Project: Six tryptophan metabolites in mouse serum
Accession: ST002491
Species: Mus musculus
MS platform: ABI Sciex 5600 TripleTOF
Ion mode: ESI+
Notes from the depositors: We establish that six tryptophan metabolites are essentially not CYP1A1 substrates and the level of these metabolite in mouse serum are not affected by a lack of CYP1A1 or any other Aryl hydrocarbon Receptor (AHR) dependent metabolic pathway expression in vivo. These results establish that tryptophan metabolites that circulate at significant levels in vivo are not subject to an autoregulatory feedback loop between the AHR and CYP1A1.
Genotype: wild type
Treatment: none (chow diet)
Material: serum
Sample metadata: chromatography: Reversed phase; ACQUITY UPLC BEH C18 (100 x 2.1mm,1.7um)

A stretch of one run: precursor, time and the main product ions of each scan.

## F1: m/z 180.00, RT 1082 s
68.0556 = 1000

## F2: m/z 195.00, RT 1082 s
65.0368 = 308
77.0382 = 646
93.0276 = 71
93.0419 = 53
95.0480 = 835
121.0282 = 1000
123.0773 = 92
139.0363 = 144
149.0553 = 399
163.0729 = 293
167.0683 = 844
179.0583 = 98

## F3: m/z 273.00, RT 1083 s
79.0485 = 168
123.0795 = 420
228.1952 = 1000

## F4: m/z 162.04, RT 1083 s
57.9340 = 65
70.0645 = 142
72.0434 = 54
73.0275 = 1000
98.9632 = 63
115.9662 = 69
116.0690 = 438
134.0548 = 49
144.0641 = 293

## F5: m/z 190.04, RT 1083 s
106.0740 = 1000

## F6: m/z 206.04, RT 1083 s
73.0262 = 1000

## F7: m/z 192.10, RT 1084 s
192.1775 = 1000

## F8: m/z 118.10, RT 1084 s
58.0640 = 1000
59.0724 = 376
59.9277 = 183
61.9256 = 124
71.9290 = 82
72.9380 = 136
76.9301 = 240
89.9396 = 59

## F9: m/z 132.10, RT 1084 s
62.9278 = 1000
73.9361 = 41
90.9015 = 114
102.9556 = 73
103.9545 = 443

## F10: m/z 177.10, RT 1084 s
55.9346 = 94
59.9288 = 49
77.0357 = 276
94.8989 = 249
95.0829 = 153
98.9581 = 109
121.0266 = 104
135.9228 = 1000
149.0245 = 579
177.0964 = 293

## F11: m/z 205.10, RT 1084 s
77.0363 = 243
95.0815 = 135
115.0548 = 446
117.0667 = 150
119.0844 = 605
123.0801 = 1000
149.0207 = 677

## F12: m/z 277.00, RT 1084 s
111.8688 = 172
119.0464 = 267
121.1062 = 359
171.0770 = 213
235.1665 = 1000

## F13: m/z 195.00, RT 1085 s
51.0216 = 69
65.0381 = 78
67.0510 = 47
77.0387 = 377
93.0317 = 186
95.0484 = 974
121.0261 = 786
121.0666 = 64
123.0812 = 53
136.0454 = 67
139.0352 = 91
149.0580 = 468
163.0702 = 74
167.0688 = 1000

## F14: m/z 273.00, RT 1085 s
81.0671 = 530
147.1107 = 357
164.8736 = 567
211.1717 = 428
228.1875 = 1000

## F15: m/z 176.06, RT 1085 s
93.0733 = 322
118.0726 = 121
144.0845 = 1000

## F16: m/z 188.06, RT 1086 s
60.9271 = 1000

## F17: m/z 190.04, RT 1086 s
122.1051 = 1000

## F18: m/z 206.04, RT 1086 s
123.0827 = 1000

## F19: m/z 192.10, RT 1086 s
119.0494 = 1000

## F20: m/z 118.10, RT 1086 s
56.0482 = 55
58.0645 = 1000
59.0729 = 248
59.9278 = 46
61.9276 = 70
71.9317 = 50
72.9382 = 199
76.9327 = 136

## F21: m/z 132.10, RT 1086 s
62.9277 = 1000
63.9258 = 59
90.9000 = 188
103.9569 = 396
113.9563 = 53

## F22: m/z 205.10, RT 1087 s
79.0508 = 1000
93.0667 = 904
107.0879 = 905
121.0988 = 963
123.0799 = 971
131.0854 = 572
135.1163 = 581
149.0216 = 610

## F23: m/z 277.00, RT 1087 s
67.0506 = 1000
235.1698 = 937

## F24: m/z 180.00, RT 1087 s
67.0527 = 214
81.0674 = 236
92.0577 = 226
106.0693 = 216
108.0893 = 109
120.0866 = 115
120.0967 = 57
134.1063 = 243
162.1410 = 1000

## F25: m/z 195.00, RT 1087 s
55.0519 = 62
65.0365 = 84
67.0550 = 128
77.0377 = 796
81.0674 = 75
91.0574 = 149
93.0313 = 161
95.0472 = 839
121.0271 = 703
123.0796 = 116
135.1138 = 73
149.0604 = 568
149.0720 = 76
167.0691 = 1000

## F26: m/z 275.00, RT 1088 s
55.0545 = 1000

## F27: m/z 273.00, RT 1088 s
95.0846 = 93
135.1180 = 1000
193.1606 = 133
228.1947 = 433

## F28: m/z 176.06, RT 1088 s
79.0506 = 162
92.0567 = 569
92.9013 = 176
93.9019 = 88
106.0718 = 517
120.0890 = 1000
134.1002 = 740
134.9212 = 212
145.0920 = 110
146.0820 = 331

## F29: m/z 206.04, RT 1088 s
73.0320 = 295
83.0450 = 945
93.0721 = 1000

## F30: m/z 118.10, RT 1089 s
58.0643 = 1000
59.0740 = 218
59.9308 = 67
61.9270 = 78
71.9279 = 79
76.9318 = 136
91.0574 = 47
